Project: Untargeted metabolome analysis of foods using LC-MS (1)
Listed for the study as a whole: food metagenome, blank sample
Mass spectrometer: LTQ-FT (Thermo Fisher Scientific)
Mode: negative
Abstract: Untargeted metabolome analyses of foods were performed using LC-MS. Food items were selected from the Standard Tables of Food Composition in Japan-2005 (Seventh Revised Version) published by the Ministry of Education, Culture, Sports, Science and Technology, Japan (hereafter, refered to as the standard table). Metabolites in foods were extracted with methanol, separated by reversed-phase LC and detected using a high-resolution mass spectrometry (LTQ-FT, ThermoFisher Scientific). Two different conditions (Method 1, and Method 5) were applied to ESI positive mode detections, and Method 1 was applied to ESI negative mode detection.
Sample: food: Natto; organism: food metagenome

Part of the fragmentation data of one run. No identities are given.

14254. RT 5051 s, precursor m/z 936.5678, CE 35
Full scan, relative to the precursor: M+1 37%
|m/z|rel. int.|
|-----|-----|
|323.2769|16|
|339.3705|58|
|452.4416|58|
|594.5643|172|
|665.5643|26|
|761.6824|21|
|776.5863|27|
|794.4616|32|
|900.6233|133|
|918.5232|999|

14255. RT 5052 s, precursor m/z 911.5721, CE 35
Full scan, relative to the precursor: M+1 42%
|m/z|rel. int.|
|-----|-----|
|339.2361|31|
|452.3298|18|
|682.5215|198|
|723.4756|19|
|736.5148|20|
|762.6070|18|
|780.5606|446|
|794.5692|13|
|875.6945|33|
|893.5887|999|

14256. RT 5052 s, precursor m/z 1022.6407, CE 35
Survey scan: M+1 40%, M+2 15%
|m/z|rel. int.|
|-----|-----|
|339.2666|57|
|452.3763|35|
|680.4160|239|
|683.5640|19|
|776.4111|35|
|794.4958|41|
|847.6663|27|
|960.8943|19|
|986.6846|130|
|1004.6365|999|

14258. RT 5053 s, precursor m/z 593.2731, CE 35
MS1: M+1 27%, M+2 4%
|m/z|rel. int.|
|-----|-----|
|223.1008|51|
|241.0808|450|
|242.1695|25|
|277.2454|999|
|278.3137|189|
|315.1025|496|
|316.1488|34|
|413.2564|509|
|414.2380|117|
|431.3567|19|

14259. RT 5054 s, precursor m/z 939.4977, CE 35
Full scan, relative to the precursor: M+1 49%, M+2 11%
|m/z|rel. int.|
|-----|-----|
|594.5670|45|
|595.5217|71|
|596.4766|72|
|791.3867|41|
|809.5866|80|
|851.3464|884|
|893.3054|446|
|902.7933|103|
|920.5542|999|
|921.5200|185|

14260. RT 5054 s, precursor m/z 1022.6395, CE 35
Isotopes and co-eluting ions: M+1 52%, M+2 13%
|m/z|rel. int.|
|-----|-----|
|339.1521|48|
|452.4092|47|
|665.6108|24|
|680.4980|215|
|776.5696|23|
|794.5234|39|
|847.6866|20|
|978.5140|21|
|986.5165|134|
|1004.5798|999|

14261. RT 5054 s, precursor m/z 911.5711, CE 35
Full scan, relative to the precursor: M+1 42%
|m/z|rel. int.|
|-----|-----|
|339.3518|35|
|452.2857|23|
|552.6658|10|
|682.5711|162|
|705.3801|10|
|736.3267|15|
|780.5432|377|
|875.5782|40|
|893.5492|999|

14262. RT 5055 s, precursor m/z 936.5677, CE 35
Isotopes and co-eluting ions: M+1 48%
|m/z|rel. int.|
|-----|-----|
|339.3044|73|
|452.4303|70|
|453.4296|34|
|594.4727|175|
|595.5403|126|
|761.5358|49|
|900.5081|114|
|901.6064|142|
|918.5901|999|
|919.5582|922|

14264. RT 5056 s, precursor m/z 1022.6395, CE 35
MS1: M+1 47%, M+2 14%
|m/z|rel. int.|
|-----|-----|
|339.1813|38|
|452.3545|47|
|665.4885|23|
|680.5734|197|
|776.5397|35|
|778.4252|18|
|794.3706|19|
|847.6870|17|
|986.5269|121|
|1004.5774|999|

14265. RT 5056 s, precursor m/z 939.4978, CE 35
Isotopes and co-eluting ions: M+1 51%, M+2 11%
|m/z|rel. int.|
|-----|-----|
|595.5347|100|
|596.4922|96|
|809.5224|97|
|850.8607|136|
|851.4883|857|
|893.4377|382|
|902.5015|197|
|919.9367|54|
|920.5694|999|
|921.6491|253|

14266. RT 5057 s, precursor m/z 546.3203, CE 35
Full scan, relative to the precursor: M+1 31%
|m/z|rel. int.|
|-----|-----|
|279.2581|999|
|284.1315|21|
|527.3792|13|

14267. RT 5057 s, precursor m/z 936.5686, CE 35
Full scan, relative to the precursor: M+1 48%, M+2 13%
|m/z|rel. int.|
|-----|-----|
|339.3263|73|
|452.3653|55|
|453.5220|31|
|594.4984|242|
|595.4521|118|
|665.4496|44|
|900.5641|145|
|901.6348|141|
|918.5494|999|
|919.5412|763|
